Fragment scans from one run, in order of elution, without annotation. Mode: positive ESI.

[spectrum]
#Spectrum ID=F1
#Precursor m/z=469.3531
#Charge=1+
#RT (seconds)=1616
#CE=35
mz | abundance [%]
:--- | :---
228.0236 | 22
229.0889 | 21
323.1393 | 36
329.0602 | 31
340.0780 | 49
354.0855 | 34
357.4171 | 31
370.0011 | 22
380.3114 | 19
390.4177 | 29
399.3235 | 30
406.1027 | 29
409.2412 | 25
439.4663 | 36
442.2175 | 25
451.1227 | 100
452.3091 | 28
460.3121 | 52

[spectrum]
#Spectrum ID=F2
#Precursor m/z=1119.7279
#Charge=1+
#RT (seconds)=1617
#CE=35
mz | abundance [%]
:--- | :---
591.4460 | 14
715.5422 | 5
732.8333 | 19
776.9180 | 14
789.5667 | 30
795.1550 | 9
811.0237 | 54
859.8058 | 13
888.9227 | 10
895.2128 | 8
910.5259 | 37
944.0787 | 12
972.1147 | 23
990.0125 | 13
1083.1963 | 9
1099.4121 | 100
1100.4941 | 10

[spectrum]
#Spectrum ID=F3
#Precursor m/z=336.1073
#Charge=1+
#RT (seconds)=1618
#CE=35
mz | abundance [%]
:--- | :---
130.0569 | 3
145.0984 | 4
160.0624 | 50
226.1784 | 2
242.2036 | 1
258.1049 | 1
286.1390 | 1
304.0584 | 100
305.1284 | 14

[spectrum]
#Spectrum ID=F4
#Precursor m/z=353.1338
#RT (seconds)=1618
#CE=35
mz | abundance [%]
:--- | :---
154.8772 | 5
157.1572 | 7
160.1590 | 4
169.1000 | 4
171.1919 | 6
191.0163 | 4
297.1944 | 11
305.2356 | 9
307.1178 | 28
308.0724 | 100
309.9726 | 4
316.1647 | 7
323.3083 | 45
335.1005 | 86
336.1732 | 41
337.1065 | 4
338.0986 | 21
344.1822 | 9

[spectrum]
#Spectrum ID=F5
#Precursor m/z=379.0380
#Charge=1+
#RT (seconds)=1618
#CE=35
mz | abundance [%]
:--- | :---
310.1247 | 39
311.0330 | 100

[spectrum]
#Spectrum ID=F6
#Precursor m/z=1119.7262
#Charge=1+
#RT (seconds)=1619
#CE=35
mz | abundance [%]
:--- | :---
394.0707 | 66
537.1022 | 73
613.7023 | 22
688.1349 | 58
689.0254 | 62
759.0510 | 100
777.2627 | 33
791.3600 | 33
825.4169 | 14
868.9004 | 95
911.4668 | 41
936.1725 | 12
939.3204 | 12
955.5067 | 46
1049.7063 | 40
1055.4639 | 12
1091.4211 | 32
1101.1880 | 48

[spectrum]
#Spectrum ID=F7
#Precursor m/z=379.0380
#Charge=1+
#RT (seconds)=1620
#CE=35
mz | abundance [%]
:--- | :---
310.0054 | 31
310.9774 | 100

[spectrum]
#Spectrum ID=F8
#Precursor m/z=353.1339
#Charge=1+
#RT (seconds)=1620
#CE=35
mz | abundance [%]
:--- | :---
130.1001 | 7
155.1728 | 13
195.0632 | 5
223.0097 | 7
259.1158 | 5
289.1175 | 10
295.1918 | 10
297.3234 | 7
299.0871 | 6
305.2699 | 7
307.9927 | 90
317.2998 | 7
323.2516 | 69
325.3001 | 7
334.1699 | 15
335.2264 | 100
336.0957 | 52
337.9355 | 33

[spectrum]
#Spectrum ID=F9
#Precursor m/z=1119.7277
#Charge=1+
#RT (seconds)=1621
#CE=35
mz | abundance [%]
:--- | :---
351.2813 | 25
403.7309 | 8
794.3905 | 29
877.4896 | 9
971.3561 | 14
982.3644 | 22
995.3998 | 6
1053.4589 | 13
1054.7175 | 24
1057.2091 | 20
1061.3330 | 16
1068.6082 | 100
1077.6486 | 9
1087.4373 | 96
1093.1326 | 17
1101.2407 | 12

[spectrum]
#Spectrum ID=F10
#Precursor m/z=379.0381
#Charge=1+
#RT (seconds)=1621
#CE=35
mz | abundance [%]
:--- | :---
309.9857 | 30
310.9706 | 100

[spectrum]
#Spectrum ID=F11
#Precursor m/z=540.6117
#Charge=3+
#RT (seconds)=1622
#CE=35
mz | abundance [%]
:--- | :---
225.1938 | 44
233.0510 | 26
314.3281 | 20
327.2057 | 28
332.4038 | 25
360.2591 | 27
378.2122 | 47
379.4573 | 43
393.9673 | 23
401.3347 | 28
412.3527 | 36
429.5153 | 100
483.4542 | 60
484.9142 | 36
508.0153 | 24
509.5706 | 32
520.2020 | 54
522.1465 | 58

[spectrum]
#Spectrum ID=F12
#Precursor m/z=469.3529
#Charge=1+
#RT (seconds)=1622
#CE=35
mz | abundance [%]
:--- | :---
323.2417 | 96
328.8671 | 44
339.2911 | 35
340.3799 | 81
352.3724 | 77
356.1895 | 65
357.1990 | 43
397.3699 | 36
408.1152 | 37
409.2080 | 94
410.1348 | 70
433.2815 | 80
437.6534 | 36
441.8124 | 37
451.1408 | 98
453.9646 | 40
457.3439 | 70
459.7446 | 100

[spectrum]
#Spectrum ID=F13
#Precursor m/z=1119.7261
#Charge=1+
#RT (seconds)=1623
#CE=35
mz | abundance [%]
:--- | :---
477.2853 | 92
759.2877 | 59
780.4305 | 37
794.5086 | 84
843.9926 | 44
877.6705 | 100
936.0219 | 70
957.3748 | 25
962.9937 | 81
982.5278 | 14
999.6409 | 56
1021.4629 | 29
1075.7927 | 54
1083.5698 | 27
1087.6953 | 41

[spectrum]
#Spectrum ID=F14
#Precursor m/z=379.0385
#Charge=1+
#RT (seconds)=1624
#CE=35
mz | abundance [%]
:--- | :---
310.0774 | 45
310.9583 | 100

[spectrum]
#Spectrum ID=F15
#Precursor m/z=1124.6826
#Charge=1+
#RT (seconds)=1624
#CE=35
mz | abundance [%]
:--- | :---
863.3978 | 2
864.5757 | 3
898.5177 | 2
899.5317 | 2
948.6689 | 1
994.5428 | 8
995.5774 | 7
1037.6953 | 3
1038.6587 | 4
1061.5464 | 1
1062.6814 | 1
1065.6287 | 88
1066.6012 | 100
1067.6143 | 2
1095.6301 | 4
1096.6597 | 4
1105.6218 | 20
1106.5963 | 28

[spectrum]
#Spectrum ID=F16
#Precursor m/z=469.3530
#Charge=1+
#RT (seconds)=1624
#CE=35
mz | abundance [%]
:--- | :---
211.1914 | 41
307.2375 | 24
338.3489 | 28
345.3551 | 32
347.1930 | 48
356.9248 | 44
370.9595 | 100
372.6541 | 28
390.1414 | 41
395.7539 | 40
409.9802 | 73
413.1884 | 54
422.1249 | 66
426.3231 | 52
439.9031 | 28
451.5351 | 52
452.4255 | 33
460.1466 | 28

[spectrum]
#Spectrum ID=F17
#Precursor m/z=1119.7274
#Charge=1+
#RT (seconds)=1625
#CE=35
mz | abundance [%]
:--- | :---
651.3635 | 8
777.5344 | 31
795.3541 | 6
815.6803 | 9
825.3992 | 10
874.1012 | 6
954.3915 | 34
962.6248 | 27
977.6073 | 11
989.8967 | 17
993.3987 | 19
1009.6213 | 19
1089.4747 | 51
1101.0216 | 100

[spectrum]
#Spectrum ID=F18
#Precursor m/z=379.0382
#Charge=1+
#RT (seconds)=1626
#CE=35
mz | abundance [%]
:--- | :---
310.0087 | 31
310.9889 | 100

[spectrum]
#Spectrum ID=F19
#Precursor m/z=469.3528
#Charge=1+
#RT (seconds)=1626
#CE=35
mz | abundance [%]
:--- | :---
186.8568 | 36
237.0260 | 72
244.2081 | 30
269.0713 | 35
292.2980 | 26
297.9250 | 25
306.9033 | 25
308.3836 | 31
314.6851 | 26
321.9766 | 38
334.1931 | 28
339.9361 | 88
352.1355 | 82
398.3293 | 31
409.8886 | 30
425.7527 | 94
438.1125 | 38
451.2510 | 100

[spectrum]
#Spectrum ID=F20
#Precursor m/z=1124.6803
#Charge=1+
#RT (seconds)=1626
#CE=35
mz | abundance [%]
:--- | :---
863.5205 | 2
864.4940 | 2
899.5878 | 1
949.6584 | 1
994.5873 | 5
995.5900 | 7
1037.6921 | 3
1038.5806 | 4
1062.7268 | 1
1065.6388 | 66
1066.6290 | 100
1067.6855 | 1
1095.6318 | 3
1096.7185 | 3
1105.6591 | 15
1106.6250 | 25

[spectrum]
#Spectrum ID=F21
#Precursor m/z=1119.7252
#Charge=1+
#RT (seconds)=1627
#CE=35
mz | abundance [%]
:--- | :---
477.0457 | 8
742.2023 | 19
796.2329 | 25
955.3102 | 36
987.3557 | 45
1008.0530 | 22
1075.4243 | 45
1101.3579 | 100

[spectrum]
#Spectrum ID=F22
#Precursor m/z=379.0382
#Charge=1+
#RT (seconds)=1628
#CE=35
mz | abundance [%]
:--- | :---
309.9915 | 30
311.0643 | 100

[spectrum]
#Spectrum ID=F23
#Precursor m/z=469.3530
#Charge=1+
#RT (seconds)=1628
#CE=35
mz | abundance [%]
:--- | :---
270.2654 | 17
283.2633 | 13
317.2270 | 20
322.3057 | 15
339.9957 | 20
349.0194 | 14
370.0900 | 12
371.4236 | 21
380.2088 | 18
381.1413 | 19
393.0123 | 18
412.1886 | 13
413.1755 | 13
420.9850 | 24
422.8131 | 24
451.0090 | 100
460.0669 | 24
460.8792 | 15

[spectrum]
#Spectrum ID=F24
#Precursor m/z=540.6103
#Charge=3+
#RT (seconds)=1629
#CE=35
mz | abundance [%]
:--- | :---
253.4018 | 25
359.2814 | 24
379.4886 | 65
388.6116 | 19
395.1386 | 47
419.2861 | 28
441.6535 | 16
442.8888 | 78
465.0350 | 35
466.3273 | 36
467.4329 | 22
471.9147 | 33
473.6586 | 24
519.8797 | 78
522.7224 | 100
523.3228 | 17
569.7787 | 21
582.6812 | 29

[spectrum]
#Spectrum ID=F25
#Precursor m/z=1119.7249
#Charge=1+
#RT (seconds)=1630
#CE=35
mz | abundance [%]
:--- | :---
544.4280 | 100
632.5468 | 65
654.0058 | 34
767.5158 | 81
859.1055 | 10
887.1646 | 75
894.9948 | 88
906.5034 | 88
925.8429 | 35
954.6038 | 35
982.5103 | 88
1091.7432 | 19
1101.3448 | 85

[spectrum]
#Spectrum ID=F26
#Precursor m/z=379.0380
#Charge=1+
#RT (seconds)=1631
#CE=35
mz | abundance [%]
:--- | :---
309.9993 | 31
310.9656 | 100

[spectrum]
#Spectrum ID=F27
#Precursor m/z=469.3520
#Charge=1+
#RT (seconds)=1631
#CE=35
mz | abundance [%]
:--- | :---
209.8864 | 21
231.0416 | 16
263.2342 | 13
275.2973 | 20
300.8490 | 13
307.3524 | 23
325.9075 | 19
339.3190 | 58
352.9883 | 16
357.4341 | 32
388.4507 | 33
411.8821 | 25
413.3017 | 27
417.1218 | 25
451.3486 | 100
452.1283 | 35
454.2520 | 18
464.8516 | 16

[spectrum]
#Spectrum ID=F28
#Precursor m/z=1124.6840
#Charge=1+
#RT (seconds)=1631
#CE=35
mz | abundance [%]
:--- | :---
863.6725 | 2
864.5280 | 2
898.5208 | 2
899.5272 | 1
948.6427 | 1
949.5680 | 1
994.6320 | 7
995.6316 | 6
1037.6636 | 3
1038.6450 | 4
1062.7700 | 1
1065.6697 | 100
1066.6458 | 84
1067.5972 | 1
1095.5945 | 4
1096.6697 | 3
1105.6642 | 22
1106.6643 | 22

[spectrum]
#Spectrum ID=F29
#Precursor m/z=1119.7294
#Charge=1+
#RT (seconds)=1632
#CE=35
mz | abundance [%]
:--- | :---
655.3995 | 51
720.0157 | 43
796.3686 | 28
878.5620 | 51
934.5009 | 88
958.2396 | 100
972.0652 | 15
982.7241 | 17

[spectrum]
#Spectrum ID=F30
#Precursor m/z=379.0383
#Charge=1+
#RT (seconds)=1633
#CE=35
mz | abundance [%]
:--- | :---
310.0586 | 40
310.9479 | 100

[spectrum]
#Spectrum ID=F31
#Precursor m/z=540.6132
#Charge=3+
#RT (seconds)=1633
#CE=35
mz | abundance [%]
:--- | :---
237.2843 | 58
340.7286 | 22
344.9106 | 14
346.7220 | 25
359.0721 | 18
381.3951 | 14
428.3494 | 20
442.2502 | 17
485.4062 | 27
494.1141 | 17
494.9912 | 26
499.1809 | 30
510.9872 | 30
512.9694 | 53
522.1066 | 27
625.9948 | 23
736.4009 | 100
801.3663 | 45

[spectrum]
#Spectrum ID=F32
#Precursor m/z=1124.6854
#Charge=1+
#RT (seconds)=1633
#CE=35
mz | abundance [%]
:--- | :---
863.4823 | 2
864.4871 | 2
899.6046 | 2
949.4900 | 1
994.5773 | 3
995.5497 | 7
1037.5964 | 2
1038.5532 | 3
1062.8035 | 1
1065.6460 | 44
1066.6157 | 100
1067.5361 | 1
1095.6562 | 2
1096.7058 | 5
1105.6799 | 10
1106.6819 | 21

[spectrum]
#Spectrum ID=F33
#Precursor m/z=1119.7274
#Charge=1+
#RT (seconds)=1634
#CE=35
mz | abundance [%]
:--- | :---
422.3170 | 51
719.9237 | 20
739.4202 | 77
759.5127 | 32
777.0739 | 41
864.7623 | 100
938.9542 | 42
957.0688 | 89
1043.5327 | 41
1060.8777 | 31
1087.1895 | 59
1089.7662 | 45
1091.5292 | 16
1101.2421 | 76
1104.9530 | 83

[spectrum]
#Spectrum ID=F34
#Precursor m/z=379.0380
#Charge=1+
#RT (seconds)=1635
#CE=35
mz | abundance [%]
:--- | :---
310.0440 | 40
310.9772 | 100

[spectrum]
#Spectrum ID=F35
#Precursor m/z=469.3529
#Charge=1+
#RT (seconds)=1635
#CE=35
mz | abundance [%]
:--- | :---
135.0572 | 17
176.8055 | 19
231.2022 | 19
306.8046 | 18
340.2366 | 35
351.0699 | 16
355.9577 | 29
357.2985 | 35
387.9342 | 27
395.3078 | 18
396.0885 | 20
423.0191 | 21
424.2267 | 20
437.0591 | 22
451.1102 | 100
451.8792 | 26
458.3022 | 42
459.7587 | 26

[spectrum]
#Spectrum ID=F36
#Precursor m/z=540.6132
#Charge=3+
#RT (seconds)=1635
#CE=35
mz | abundance [%]
:--- | :---
312.3679 | 13
339.2566 | 11
360.5441 | 13
378.2468 | 36
387.3712 | 15
406.4138 | 12
408.3203 | 24
435.5308 | 17
467.1377 | 22
494.7418 | 22
504.0568 | 18
505.5519 | 13
507.1861 | 12
512.6422 | 10
522.0157 | 32
523.2914 | 29
524.4754 | 11
736.4496 | 100

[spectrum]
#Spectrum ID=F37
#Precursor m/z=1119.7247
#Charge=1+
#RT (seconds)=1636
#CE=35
mz | abundance [%]
:--- | :---
648.3995 | 43
658.2081 | 18
665.4381 | 40
777.2738 | 17
863.3890 | 24
896.5767 | 28
910.4948 | 13
957.4197 | 42
1060.5728 | 29
1093.5205 | 100
1100.9999 | 40

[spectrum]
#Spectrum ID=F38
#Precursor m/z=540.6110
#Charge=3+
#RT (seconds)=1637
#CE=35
mz | abundance [%]
:--- | :---
297.1869 | 11
354.2778 | 30
365.4389 | 40
384.4271 | 11
393.3152 | 6
410.8441 | 33
433.5480 | 12
441.2832 | 17
443.3299 | 16
488.1656 | 36
494.6824 | 14
505.3603 | 31
512.4225 | 43
522.3058 | 72
523.3504 | 59
736.7197 | 100

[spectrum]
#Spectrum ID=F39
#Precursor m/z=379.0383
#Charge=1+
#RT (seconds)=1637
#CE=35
mz | abundance [%]
:--- | :---
309.9805 | 31
310.9464 | 100

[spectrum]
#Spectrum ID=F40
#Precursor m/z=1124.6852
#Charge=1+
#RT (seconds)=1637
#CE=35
mz | abundance [%]
:--- | :---
863.4552 | 2
864.6003 | 2
898.5356 | 1
899.5986 | 1
949.6746 | 2
994.5765 | 5
995.6176 | 8
1037.7393 | 2
1038.6497 | 3
1061.7627 | 1
1062.6814 | 2
1065.6406 | 73
1066.6277 | 100
1067.7115 | 2
1095.6534 | 2
1096.6620 | 5
1105.6438 | 16
1106.6117 | 27

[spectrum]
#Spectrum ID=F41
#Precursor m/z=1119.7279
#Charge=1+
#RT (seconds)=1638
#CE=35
mz | abundance [%]
:--- | :---
653.2675 | 50
711.0887 | 32
731.6379 | 42
747.2830 | 84
781.9814 | 16
795.0789 | 28
801.2081 | 34
877.4583 | 34
956.8381 | 49
1006.4254 | 15
1008.8553 | 100
1073.4962 | 75
1083.6482 | 65

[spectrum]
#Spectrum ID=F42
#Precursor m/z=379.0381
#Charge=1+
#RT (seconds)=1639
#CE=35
mz | abundance [%]
:--- | :---
309.9297 | 32
310.9129 | 100

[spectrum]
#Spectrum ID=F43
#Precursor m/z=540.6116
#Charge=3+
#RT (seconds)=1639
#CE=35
mz | abundance [%]
:--- | :---
244.3001 | 17
302.3341 | 12
313.4847 | 20
332.9140 | 18
378.1111 | 100
440.1439 | 13
441.5953 | 37
481.1682 | 71
482.1509 | 19
491.5473 | 18
494.9002 | 44
496.3521 | 17
504.0872 | 17
509.0054 | 71
513.3853 | 12
522.5184 | 19
524.8115 | 43
533.6409 | 19

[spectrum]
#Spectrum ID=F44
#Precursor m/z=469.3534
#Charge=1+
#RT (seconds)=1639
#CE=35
mz | abundance [%]
:--- | :---
215.9758 | 9
228.2653 | 9
231.1350 | 12
269.1376 | 9
291.1510 | 11
308.2530 | 30
327.3210 | 11
341.2004 | 10
353.2834 | 13
355.2808 | 16
357.3597 | 53
365.0736 | 15
386.1585 | 11
420.2089 | 24
425.3161 | 24
437.1893 | 11
451.0886 | 100
452.1121 | 13

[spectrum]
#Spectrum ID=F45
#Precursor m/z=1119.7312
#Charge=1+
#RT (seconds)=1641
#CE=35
mz | abundance [%]
:--- | :---
340.4014 | 34
570.2535 | 57
654.6317 | 76
745.7502 | 62
806.2239 | 56
819.6317 | 100
820.3022 | 56
891.2556 | 64
913.1466 | 55
957.5797 | 93
1065.5405 | 70
1091.3833 | 40

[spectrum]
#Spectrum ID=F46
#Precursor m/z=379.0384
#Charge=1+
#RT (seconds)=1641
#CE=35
mz | abundance [%]
:--- | :---
309.9104 | 31
310.9156 | 100

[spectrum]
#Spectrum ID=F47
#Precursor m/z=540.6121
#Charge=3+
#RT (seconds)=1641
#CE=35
mz | abundance [%]
:--- | :---
191.8722 | 11
289.0878 | 12
344.1961 | 11
378.1968 | 33
403.2417 | 57
413.5000 | 22
453.1343 | 13
473.3181 | 14
485.9193 | 20
518.6693 | 35
520.2900 | 60
523.2325 | 100
524.4890 | 13
585.7465 | 16
679.1580 | 38
736.2148 | 65
763.9783 | 18
1148.1589 | 30

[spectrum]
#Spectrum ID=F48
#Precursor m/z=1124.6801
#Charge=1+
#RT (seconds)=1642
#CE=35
mz | abundance [%]
:--- | :---
863.5612 | 2
864.6483 | 2
881.3784 | 1
898.6792 | 2
899.5679 | 2
948.7462 | 1
994.5879 | 6
995.6398 | 7
1037.6505 | 3
1038.8013 | 4
1062.7013 | 1
1065.6146 | 80
1066.5974 | 100
1095.6390 | 3
1096.6973 | 3
1105.6670 | 18
1106.6152 | 25

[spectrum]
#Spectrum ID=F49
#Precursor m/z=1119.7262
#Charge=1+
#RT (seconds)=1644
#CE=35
mz | abundance [%]
:--- | :---
535.4709 | 11
570.6146 | 22
665.6255 | 38
674.1945 | 39
704.3289 | 33
764.6296 | 7
841.9111 | 18
889.2771 | 31
988.2061 | 24
1001.4576 | 27
1005.7861 | 14
1008.7502 | 33
1019.3405 | 100
1101.7102 | 28

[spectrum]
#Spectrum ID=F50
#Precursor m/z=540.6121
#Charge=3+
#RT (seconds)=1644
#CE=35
mz | abundance [%]
:--- | :---
283.8868 | 19
327.3878 | 16
341.4008 | 32
342.4351 | 17
353.9525 | 36
404.5434 | 12
419.7045 | 20
443.1263 | 42
458.4904 | 63
472.2657 | 100
480.9756 | 21
496.2090 | 28
516.3234 | 25
522.7133 | 70
529.4500 | 69
532.9968 | 25
736.5042 | 46
796.7212 | 18

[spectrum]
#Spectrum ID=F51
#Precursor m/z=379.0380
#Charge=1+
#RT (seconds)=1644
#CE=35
mz | abundance [%]
:--- | :---
309.9680 | 28
310.9645 | 100

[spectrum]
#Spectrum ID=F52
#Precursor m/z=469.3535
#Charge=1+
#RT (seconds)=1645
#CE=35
mz | abundance [%]
:--- | :---
240.9286 | 8
300.7195 | 6
307.2513 | 7
340.3246 | 11
341.3479 | 9
356.2149 | 6
390.1768 | 25
412.9144 | 21
417.9480 | 9
424.1875 | 7
425.8255 | 23
427.7372 | 9
430.6872 | 11
437.3522 | 7
446.1603 | 6
449.0168 | 9
451.2831 | 100
452.4792 | 14

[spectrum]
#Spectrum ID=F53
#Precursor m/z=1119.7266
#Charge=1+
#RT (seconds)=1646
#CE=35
mz | abundance [%]
:--- | :---
504.4656 | 100
706.8298 | 12
730.4374 | 54
815.5200 | 10
825.5748 | 38
858.2454 | 21
904.3319 | 59
937.0112 | 31
985.3882 | 21
988.3402 | 48
1009.0200 | 33
1017.2236 | 77
1039.7849 | 92
1069.6354 | 18
1101.5469 | 44

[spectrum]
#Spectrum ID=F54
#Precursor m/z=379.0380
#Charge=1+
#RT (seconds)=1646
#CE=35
mz | abundance [%]
:--- | :---
310.1556 | 42
311.0183 | 100

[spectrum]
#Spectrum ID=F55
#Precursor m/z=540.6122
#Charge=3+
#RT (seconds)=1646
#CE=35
mz | abundance [%]
:--- | :---
217.3562 | 33
295.3602 | 24
327.6055 | 53
341.7312 | 23
366.2830 | 42
417.2964 | 31
424.3640 | 30
443.3607 | 67
453.2748 | 100
469.5764 | 38
499.4926 | 50
512.0189 | 47
522.0604 | 41
523.3265 | 95
626.0581 | 46
736.7572 | 23
773.2716 | 29
868.5733 | 20

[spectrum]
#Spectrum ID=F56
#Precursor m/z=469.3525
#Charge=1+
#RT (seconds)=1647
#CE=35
mz | abundance [%]
:--- | :---
257.0902 | 17
265.2670 | 50
326.0820 | 22
353.3766 | 17
357.4120 | 25
371.1360 | 42
376.2341 | 18
377.1403 | 24
380.8746 | 18
410.1591 | 18
423.2733 | 91
433.2944 | 34
435.4122 | 16
442.2665 | 18
451.2687 | 100
452.0503 | 23
455.5034 | 17
459.5434 | 65

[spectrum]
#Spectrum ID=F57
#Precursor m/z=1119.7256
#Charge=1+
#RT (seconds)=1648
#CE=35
mz | abundance [%]
:--- | :---
795.1631 | 16
920.5260 | 19
925.2964 | 100
941.2493 | 24
974.4088 | 98
1057.3347 | 25
1077.2325 | 37
1091.5161 | 35

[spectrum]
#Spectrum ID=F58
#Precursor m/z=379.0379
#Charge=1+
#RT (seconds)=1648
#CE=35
mz | abundance [%]
:--- | :---
310.0058 | 28
310.9895 | 100

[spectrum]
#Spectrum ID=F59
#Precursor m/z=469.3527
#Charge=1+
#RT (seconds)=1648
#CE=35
mz | abundance [%]
:--- | :---
230.9635 | 20
308.1596 | 61
312.1916 | 15
348.3509 | 23
350.6689 | 33
361.2016 | 12
375.3261 | 12
390.3093 | 22
397.2505 | 17
413.3430 | 15
423.1404 | 13
427.3527 | 21
430.6807 | 43
439.7950 | 31
451.0778 | 100
451.9952 | 47
455.4271 | 22
460.4788 | 15

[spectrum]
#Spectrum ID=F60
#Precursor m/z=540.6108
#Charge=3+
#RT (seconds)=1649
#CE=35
mz | abundance [%]
:--- | :---
335.1483 | 12
346.0941 | 8
351.5416 | 8
381.6258 | 5
437.9783 | 14
440.3328 | 19
443.2604 | 13
448.2679 | 21
476.3943 | 20
479.3676 | 13
503.2308 | 4
505.2559 | 5
508.4881 | 22
512.6778 | 4
521.9965 | 21
577.3959 | 9
736.3608 | 100
910.5351 | 11

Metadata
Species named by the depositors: Brassica oleracea var. capitata
MS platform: LTQ-FT (Thermo Fisher Scientific)
Run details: tissue: leaf; organism: Brassica oleracea var. capitata; cultivar: Kanpachi
Project: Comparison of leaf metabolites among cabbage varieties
